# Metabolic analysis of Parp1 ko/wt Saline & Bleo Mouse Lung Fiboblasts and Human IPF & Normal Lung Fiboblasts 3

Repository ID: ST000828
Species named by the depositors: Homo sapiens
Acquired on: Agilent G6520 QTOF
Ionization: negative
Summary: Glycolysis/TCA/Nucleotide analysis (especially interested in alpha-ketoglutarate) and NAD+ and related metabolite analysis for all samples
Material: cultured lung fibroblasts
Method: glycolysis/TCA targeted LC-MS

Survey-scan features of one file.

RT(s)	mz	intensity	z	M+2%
122	405.192	6.8e2	-	-
122	270.205	6.3e2	-	-
122	395.245	6.3e2	-	-
122	723.518	6.1e2	-	-
122	678.578	5.9e2	-	-
123	680.571	1.4e3	1	-
123	594.509	1.3e3	-	-
123	704.588	1.3e3	-	-
123	285.217	1.2e3	-	-
123	699.531	9.8e2	-	-
123	373.271	9.5e2	-	-
123	305.025	9.5e2	-	-
123	470.259	7.4e2	-	-
124	685.553	1.4e3	-	-
124	550.519	1.3e3	-	-
124	253.216	1.3e3	-	-
124	240.159	1.1e3	-	-
124	348.274	1.0e3	-	-
124	475.356	9.9e2	1	-
124	679.530	9.2e2	-	-
124	419.114	9.0e2	-	-
124	602.344	7.3e2	-	-
124	625.511	6.8e2	-	-
124	779.573	6.6e2	-	-
124	346.251	5.9e2	-	-
125	415.295	1.5e3	1	-
125	850.594	1.3e3	-	-
125	680.581	1.3e3	-	-
125	422.142	1.1e3	-	-
125	465.319	1.1e3	1	-
125	387.276	1.1e3	-	-
125	462.288	9.5e2	-	-
125	329.232	9.1e2	-	-
125	651.514	7.3e2	-	-
125	725.536	7.2e2	1	-
125	453.299	7.0e2	-	-
125	293.058	6.3e2	-	-
125	865.579	6.1e2	-	-
125	399.308	6.0e2	-	-
126	656.568	8.3e2	-	-
126	600.509	8.0e2	-	-
126	383.215	6.5e2	-	-
126	464.308	6.5e2	-	-
127	804.584	1.5e3	1	-
127	1176.234	1.2e3	-	-
127	475.222	1.0e3	-	-
127	654.550	9.1e2	-	-
127	130.087	7.7e2	-	-
127	708.645	7.3e2	-	-
127	391.251	6.3e2	-	-
127	357.934	6.3e2	-	-
127	312.291	6.1e2	-	-
127	390.293	6.1e2	-	-
127	402.327	6.0e2	-	-
128	281.055	7.2e2	-	-
128	727.551	6.3e2	-	-
128	309.218	5.8e2	-	-
128	377.266	5.6e2	-	-
129	463.306	1.4e3	-	-
129	341.305	1.2e3	-	-
129	838.569	1.2e3	-	-
129	387.273	1.0e3	-	-
129	329.236	9.6e2	-	-
129	851.596	8.8e2	-	-
129	179.055	8.1e2	-	-
129	385.168	6.1e2	-	-
129	769.532	6.1e2	-	-
129	595.512	5.7e2	-	-
130	343.168	1.3e3	-	-
130	764.541	1.1e3	-	-
130	171.101	1.0e3	-	-
130	653.533	1.0e3	-	-
130	739.538	6.4e2	-	-
131	540.357	7.5e2	-	-
131	142.020	7.1e2	-	-
132	193.054	1.0e3	-	-
132	176.042	7.1e2	-	-
132	255.156	7.1e2	-	-
132	345.012	6.9e2	-	-
133	219.173	1.4e3	-	-
133	187.100	7.9e2	-	-
133	176.984	7.2e2	-	-
133	298.050	5.9e2	-	-
134	680.588	9.6e2	-	-
134	305.024	7.3e2	-	-
134	387.017	6.6e2	-	-
134	803.561	6.0e2	-	-
135	243.177	1.3e3	-	-
135	850.598	7.1e2	-	-
136	219.175	1.4e3	-	-
136	299.012	8.4e2	-	-
136	869.605	8.3e2	-	-
136	241.100	7.1e2	-	-
136	704.592	6.6e2	-	-
137	423.136	1.6e3	-	-
137	764.534	8.9e2	-	-
137	778.577	8.0e2	-	-
138	357.933	7.0e2	-	-
139	181.070	1.3e3	-	-
139	225.152	1.1e3	-	-
